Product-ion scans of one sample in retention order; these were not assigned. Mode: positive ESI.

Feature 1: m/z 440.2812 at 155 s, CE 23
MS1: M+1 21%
149.060: 23
311.130: 999
440.282: 128

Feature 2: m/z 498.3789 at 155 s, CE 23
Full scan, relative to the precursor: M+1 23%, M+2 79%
53.761: 870
59.627: 775
63.424: 827
98.030: 836
109.263: 858
124.594: 816
135.503: 825
172.652: 873
224.399: 973
332.795: 999

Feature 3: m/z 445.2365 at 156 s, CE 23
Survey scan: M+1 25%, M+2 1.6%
359.029: 10
445.237: 999

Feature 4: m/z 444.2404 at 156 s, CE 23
67.913: 16
109.841: 13
150.053: 14
444.240: 999

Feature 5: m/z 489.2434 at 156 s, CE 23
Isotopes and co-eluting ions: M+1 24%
81.073: 21
178.224: 18
190.010: 18
340.720: 18
417.252: 20
489.246: 999

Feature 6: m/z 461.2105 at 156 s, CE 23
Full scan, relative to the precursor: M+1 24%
88.050: 59
122.161: 48
142.014: 59
212.176: 60
215.125: 59
354.361: 64
461.209: 999

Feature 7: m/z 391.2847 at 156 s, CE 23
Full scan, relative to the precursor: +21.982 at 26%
65.083: 356
80.948: 999
177.957: 374
326.945: 388

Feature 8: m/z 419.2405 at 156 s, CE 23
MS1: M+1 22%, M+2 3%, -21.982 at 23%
419.240: 999

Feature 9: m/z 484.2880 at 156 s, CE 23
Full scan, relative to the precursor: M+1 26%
58.993: 75
69.068: 62
96.018: 73
104.944: 65
118.942: 62
207.133: 77
305.055: 90
336.130: 109
337.126: 999
354.143: 79
355.137: 789
484.285: 139

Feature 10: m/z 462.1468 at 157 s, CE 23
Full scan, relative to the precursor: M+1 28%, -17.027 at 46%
76.915: 665
92.914: 636
109.034: 668
178.080: 638
197.189: 590
346.131: 575
388.321: 628
417.016: 597
443.708: 621
444.237: 999
447.299: 664
448.010: 583

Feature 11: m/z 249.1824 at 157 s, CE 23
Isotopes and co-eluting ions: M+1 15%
248.955: 10
249.182: 999

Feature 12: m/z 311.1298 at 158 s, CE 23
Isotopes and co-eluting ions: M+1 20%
83.049: 21
92.035: 22
97.860: 22
97.864: 25
100.858: 22
103.107: 21
107.049: 999
121.065: 27
142.938: 31
149.059: 160
166.818: 21
176.125: 21
221.882: 28
311.129: 480

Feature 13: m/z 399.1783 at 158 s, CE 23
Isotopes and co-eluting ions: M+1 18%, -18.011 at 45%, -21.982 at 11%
54.954: 35
58.197: 36
61.640: 36
65.271: 33
215.377: 34
235.354: 39
347.830: 38
399.178: 999

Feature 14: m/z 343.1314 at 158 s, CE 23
155.194: 58
240.232: 507
254.129: 54
263.314: 66
343.131: 999

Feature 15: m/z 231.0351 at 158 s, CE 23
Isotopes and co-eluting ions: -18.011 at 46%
72.037: 225
79.086: 310
100.014: 269
214.967: 265
217.019: 991
231.035: 999

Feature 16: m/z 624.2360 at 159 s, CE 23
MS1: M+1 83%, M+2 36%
80.948: 736
240.838: 524
255.019: 559
295.102: 999
328.130: 512
369.121: 801
561.984: 598

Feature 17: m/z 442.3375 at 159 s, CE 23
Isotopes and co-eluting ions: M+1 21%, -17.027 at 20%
81.074: 188
96.989: 217
120.877: 179
312.133: 305
313.135: 999

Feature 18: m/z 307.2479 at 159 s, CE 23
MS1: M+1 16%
118.857: 858
188.117: 846
221.099: 999
221.184: 901

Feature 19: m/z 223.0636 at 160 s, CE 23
61.929: 42
107.908: 41
145.065: 148
163.165: 40
207.032: 78
223.064: 999

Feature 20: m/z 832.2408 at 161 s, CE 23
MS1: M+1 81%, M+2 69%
91.103: 75
221.085: 195
238.240: 73
239.096: 121
281.051: 114
299.062: 309
355.070: 999
359.029: 144
415.036: 122
429.089: 147
438.944: 72
489.056: 85
523.509: 72
815.208: 189

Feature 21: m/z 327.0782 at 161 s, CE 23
101.008: 18
122.114: 17
162.877: 16
229.094: 16
233.877: 17
242.968: 15
258.233: 17
271.078: 24
322.202: 17
325.347: 16
327.078: 999

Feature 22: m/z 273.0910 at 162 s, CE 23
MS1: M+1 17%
273.091: 999
273.186: 18
273.220: 19

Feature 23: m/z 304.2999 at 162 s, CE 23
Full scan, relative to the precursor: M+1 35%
50.032: 10
77.032: 11
92.023: 10
146.946: 13
222.191: 11
277.951: 10
291.002: 42
304.300: 999

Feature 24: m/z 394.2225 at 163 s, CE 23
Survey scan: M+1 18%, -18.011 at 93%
80.948: 999
225.112: 766
245.232: 680
254.023: 823

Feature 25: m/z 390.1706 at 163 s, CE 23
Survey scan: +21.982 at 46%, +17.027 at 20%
75.873: 999
117.053: 899
135.086: 971
154.883: 998
370.081: 960

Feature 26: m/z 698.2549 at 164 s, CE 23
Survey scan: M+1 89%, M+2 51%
80.053: 325
80.948: 380
106.901: 351
147.044: 340
199.254: 403
204.228: 396
221.085: 642
224.199: 334
239.095: 401
278.898: 426
369.123: 999

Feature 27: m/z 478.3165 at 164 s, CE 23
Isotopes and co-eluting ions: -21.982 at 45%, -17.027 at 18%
64.028: 932
111.125: 772
216.934: 922
458.971: 999

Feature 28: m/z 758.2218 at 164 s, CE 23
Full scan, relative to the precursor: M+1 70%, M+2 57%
80.948: 71
167.056: 100
221.085: 160
225.043: 88
239.094: 198
281.051: 333
295.103: 73
299.062: 999
355.070: 445
359.029: 297
415.037: 486
429.089: 676
503.107: 611
758.225: 78

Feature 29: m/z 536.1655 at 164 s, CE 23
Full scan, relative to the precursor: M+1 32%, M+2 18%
100.084: 216
150.891: 229
169.083: 244
281.051: 399
299.062: 999
399.190: 244
415.038: 608
503.105: 390

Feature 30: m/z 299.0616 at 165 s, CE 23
97.971: 914
165.914: 963
256.176: 999

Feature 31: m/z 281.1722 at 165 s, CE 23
62.959: 65
77.949: 68
94.004: 67
118.957: 67
232.960: 74
281.173: 999

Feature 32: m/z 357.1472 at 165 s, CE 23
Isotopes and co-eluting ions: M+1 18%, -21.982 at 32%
73.047: 87
79.051: 42
91.057: 73
147.923: 38
287.007: 160
357.147: 999

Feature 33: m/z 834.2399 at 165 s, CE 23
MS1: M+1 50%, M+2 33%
232.871: 570
300.171: 577
329.367: 766
356.072: 999
376.862: 607
464.435: 683
504.111: 647
679.602: 617

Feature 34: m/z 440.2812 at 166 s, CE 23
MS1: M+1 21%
149.060: 33
311.130: 999
440.281: 141

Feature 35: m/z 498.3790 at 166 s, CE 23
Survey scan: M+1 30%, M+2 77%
63.600: 833
73.275: 865
96.612: 999
107.766: 859
145.762: 981
153.329: 943

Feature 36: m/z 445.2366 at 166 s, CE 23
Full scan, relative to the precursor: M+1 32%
62.946: 8
135.164: 9
359.028: 25
398.011: 11
445.237: 999

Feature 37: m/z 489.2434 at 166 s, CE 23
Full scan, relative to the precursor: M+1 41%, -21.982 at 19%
268.110: 49
374.923: 40
418.997: 41
489.248: 999

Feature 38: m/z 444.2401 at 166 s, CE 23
66.010: 41
71.056: 51
222.090: 37
228.272: 39
233.088: 40
238.198: 37
317.663: 38
341.019: 39
347.359: 40
358.357: 38
422.484: 42
444.240: 999

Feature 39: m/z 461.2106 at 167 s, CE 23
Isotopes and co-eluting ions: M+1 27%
86.098: 140
86.916: 172
90.103: 181
101.063: 135
176.849: 171
198.096: 162
236.997: 155
241.726: 154
255.119: 148
308.682: 146
320.674: 145
330.340: 171
461.208: 999

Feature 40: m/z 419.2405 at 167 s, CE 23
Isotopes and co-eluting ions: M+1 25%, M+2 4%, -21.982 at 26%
419.240: 999

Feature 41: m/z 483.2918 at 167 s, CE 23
79.004: 161
157.975: 155
161.795: 159
189.939: 145
304.123: 139
337.125: 999
355.135: 683
360.303: 148

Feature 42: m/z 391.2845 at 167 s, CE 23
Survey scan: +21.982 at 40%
54.987: 793
58.060: 631
80.948: 999
102.106: 661
114.007: 884
130.902: 754
295.068: 858
386.237: 757

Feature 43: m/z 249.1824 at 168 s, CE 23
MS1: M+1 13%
56.892: 8
63.054: 7
95.091: 8
140.828: 8
151.197: 9
187.863: 8
192.957: 8
193.123: 9
249.183: 999

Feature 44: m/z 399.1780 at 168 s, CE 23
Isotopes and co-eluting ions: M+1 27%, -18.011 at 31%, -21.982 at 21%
80.948: 29
196.248: 33
234.898: 37
399.178: 999

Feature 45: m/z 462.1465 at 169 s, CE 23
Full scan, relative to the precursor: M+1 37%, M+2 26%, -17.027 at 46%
66.089: 909
82.945: 847
129.938: 842
295.191: 999
405.703: 777

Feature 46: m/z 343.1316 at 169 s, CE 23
86.973: 55
105.970: 55
225.100: 54
240.232: 247
277.010: 62
295.989: 54
343.132: 999

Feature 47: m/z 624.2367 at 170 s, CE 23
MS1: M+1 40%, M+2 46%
78.440: 781
109.297: 869
156.575: 924
184.421: 809
295.103: 999
485.617: 828
529.590: 891
569.307: 939

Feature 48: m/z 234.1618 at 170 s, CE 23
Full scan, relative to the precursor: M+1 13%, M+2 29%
55.957: 35
77.094: 35
107.968: 30
163.148: 66
181.159: 55
183.884: 32
198.185: 80
234.162: 999

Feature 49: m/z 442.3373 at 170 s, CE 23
69.983: 845
74.064: 814
205.133: 999
357.146: 848

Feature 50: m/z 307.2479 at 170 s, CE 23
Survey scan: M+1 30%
54.003: 999
65.056: 884
100.901: 861
127.844: 901

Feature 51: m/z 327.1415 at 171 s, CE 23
98.033: 15
112.923: 16
231.117: 14
271.079: 20
286.745: 15
327.141: 999

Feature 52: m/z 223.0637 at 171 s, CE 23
77.919: 47
207.032: 82
223.064: 999

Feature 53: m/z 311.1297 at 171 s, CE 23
50.960: 46
52.968: 44
101.115: 45
107.049: 999
149.060: 214
285.865: 53
304.033: 46
311.129: 519

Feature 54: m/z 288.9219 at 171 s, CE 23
56.037: 492
90.977: 999
131.108: 509
178.096: 569
218.806: 507
220.934: 912
267.083: 510

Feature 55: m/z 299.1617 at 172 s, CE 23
281.052: 238
299.162: 999

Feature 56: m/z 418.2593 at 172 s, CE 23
86.118: 999
103.126: 864
137.155: 950
190.044: 908
331.412: 896

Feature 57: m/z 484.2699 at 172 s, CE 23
55.949: 125
57.084: 156
57.989: 162
104.017: 150
105.001: 127
149.060: 157
170.123: 132
213.783: 173
223.873: 129
291.136: 140
337.126: 999
355.137: 604

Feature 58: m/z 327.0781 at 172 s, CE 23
80.948: 31
105.070: 34
147.182: 25
161.115: 25
162.944: 29
231.117: 39
247.966: 24
327.078: 999

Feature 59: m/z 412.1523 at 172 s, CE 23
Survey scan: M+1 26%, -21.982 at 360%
54.242: 219
62.628: 191
89.478: 192
93.461: 200
122.819: 192
148.014: 180
375.364: 188
412.152: 999

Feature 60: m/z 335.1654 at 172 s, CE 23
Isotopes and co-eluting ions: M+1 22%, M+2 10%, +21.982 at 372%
57.273: 748
64.441: 900
83.457: 788
84.833: 824
85.656: 999
86.663: 776
87.439: 845
94.684: 790
124.540: 778
140.430: 773
256.869: 808

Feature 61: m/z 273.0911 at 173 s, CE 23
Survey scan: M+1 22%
227.905: 6
273.091: 999

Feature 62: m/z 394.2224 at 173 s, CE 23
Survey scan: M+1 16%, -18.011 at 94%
71.877: 829
258.028: 921
322.369: 822
357.895: 999

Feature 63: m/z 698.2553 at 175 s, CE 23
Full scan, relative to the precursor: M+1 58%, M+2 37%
80.948: 568
161.178: 385
221.085: 732
239.095: 999
266.226: 361
276.953: 400
295.103: 807
350.132: 348
369.121: 914
574.547: 401

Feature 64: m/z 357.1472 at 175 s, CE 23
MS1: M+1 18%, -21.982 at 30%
74.881: 677
99.042: 696
109.852: 708
202.066: 999
259.757: 756

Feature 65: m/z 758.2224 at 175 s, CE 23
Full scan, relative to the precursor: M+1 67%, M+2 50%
149.045: 82
167.055: 118
221.085: 180
239.095: 219
281.051: 404
295.103: 78
299.062: 999
341.019: 120
355.070: 452
359.029: 284
415.036: 359
429.088: 643
503.107: 541
758.218: 91

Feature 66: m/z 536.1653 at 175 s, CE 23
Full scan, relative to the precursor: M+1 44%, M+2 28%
245.236: 209
258.754: 196
281.052: 238
295.014: 215
299.062: 999
415.037: 450
503.109: 405

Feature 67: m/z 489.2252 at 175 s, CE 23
57.961: 935
62.083: 999
63.937: 850
115.960: 953
120.972: 940
129.945: 807
137.009: 827
193.238: 916
200.056: 827
250.287: 909
469.877: 973

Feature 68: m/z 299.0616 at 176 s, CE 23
57.070: 469
112.102: 516
130.076: 528
186.075: 508
299.062: 999

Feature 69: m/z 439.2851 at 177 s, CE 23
62.910: 74
159.105: 73
215.091: 68
220.926: 66
310.133: 999
311.130: 261
439.285: 145

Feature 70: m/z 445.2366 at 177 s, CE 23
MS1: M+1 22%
59.086: 20
81.886: 22
164.963: 18
262.048: 21
359.029: 85
445.237: 999

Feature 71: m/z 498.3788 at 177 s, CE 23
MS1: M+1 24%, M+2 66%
69.965: 882
121.845: 697
144.007: 727
285.869: 999
407.099: 973
408.079: 894

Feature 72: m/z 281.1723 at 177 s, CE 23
110.150: 82
117.835: 94
135.988: 100
152.891: 88
258.165: 91
281.173: 999

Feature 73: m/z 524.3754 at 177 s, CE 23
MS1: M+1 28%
56.447: 811
79.897: 999
81.906: 825
100.185: 949
191.457: 793

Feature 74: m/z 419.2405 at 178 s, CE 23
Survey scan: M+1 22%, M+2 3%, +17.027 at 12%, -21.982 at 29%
111.970: 6
390.042: 5
401.674: 5
419.240: 999

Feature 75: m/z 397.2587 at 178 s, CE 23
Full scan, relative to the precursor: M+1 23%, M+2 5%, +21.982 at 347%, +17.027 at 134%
75.991: 734
96.926: 769
103.915: 688
203.071: 871
204.974: 744
242.092: 752
275.042: 923
326.198: 766
342.996: 999
361.893: 812
383.838: 837

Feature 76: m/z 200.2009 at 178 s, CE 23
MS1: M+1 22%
88.076: 8
200.201: 999

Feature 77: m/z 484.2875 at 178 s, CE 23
304.342: 172
337.126: 999
343.760: 211
355.136: 490

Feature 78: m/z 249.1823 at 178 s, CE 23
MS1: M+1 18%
93.117: 17
97.887: 17
141.077: 16
166.218: 14
193.122: 26
249.183: 999

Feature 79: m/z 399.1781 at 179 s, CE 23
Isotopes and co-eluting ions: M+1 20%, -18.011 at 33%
157.147: 28
198.135: 34
239.808: 32
311.025: 30
312.983: 36
399.178: 999

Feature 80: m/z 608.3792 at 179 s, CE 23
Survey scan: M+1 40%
133.013: 862
134.954: 910
217.215: 908
391.158: 999
524.115: 872
526.124: 878
534.770: 815

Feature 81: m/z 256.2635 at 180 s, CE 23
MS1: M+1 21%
256.263: 999
256.299: 69

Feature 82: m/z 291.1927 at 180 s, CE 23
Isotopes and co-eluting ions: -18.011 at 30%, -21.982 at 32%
160.142: 137
224.243: 145
276.986: 239
291.194: 999

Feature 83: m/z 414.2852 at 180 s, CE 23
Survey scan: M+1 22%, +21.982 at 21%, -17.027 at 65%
59.010: 703
113.983: 791
266.976: 741
357.147: 999
404.074: 834

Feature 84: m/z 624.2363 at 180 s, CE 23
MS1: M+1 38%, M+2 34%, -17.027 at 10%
65.953: 820
80.091: 795
81.886: 882
114.958: 832
139.826: 762
189.195: 789
264.250: 819
295.102: 999
323.104: 778
326.662: 927
537.385: 803

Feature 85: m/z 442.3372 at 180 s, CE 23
65.037: 792
160.025: 939
161.900: 914
178.087: 999
294.998: 992

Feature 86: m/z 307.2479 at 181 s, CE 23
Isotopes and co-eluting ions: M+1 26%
193.980: 909
243.277: 999
284.942: 883

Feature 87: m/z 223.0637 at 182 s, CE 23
182.069: 60
223.064: 999

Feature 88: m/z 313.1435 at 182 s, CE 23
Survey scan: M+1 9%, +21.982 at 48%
72.949: 729
91.888: 736
98.045: 760
104.094: 769
200.855: 786
299.061: 999

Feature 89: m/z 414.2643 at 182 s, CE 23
75.947: 640
176.074: 592
190.073: 558
216.922: 745
296.939: 689
357.145: 999

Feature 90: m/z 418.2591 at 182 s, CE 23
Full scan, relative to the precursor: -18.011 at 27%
62.025: 999
205.835: 923
250.313: 950
315.295: 961
411.921: 947

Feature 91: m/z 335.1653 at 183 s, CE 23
109.945: 636
110.868: 540
202.089: 999
259.874: 525
268.280: 555
305.342: 535
329.049: 544

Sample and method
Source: Homo sapiens
Instrument: Thermo Orbitrap Exploris 240
Time: 24 hours post infection
Treatment: mock infection
Material: cultured fibroblast cells
Strain: HFF-hTERT fibroblasts
This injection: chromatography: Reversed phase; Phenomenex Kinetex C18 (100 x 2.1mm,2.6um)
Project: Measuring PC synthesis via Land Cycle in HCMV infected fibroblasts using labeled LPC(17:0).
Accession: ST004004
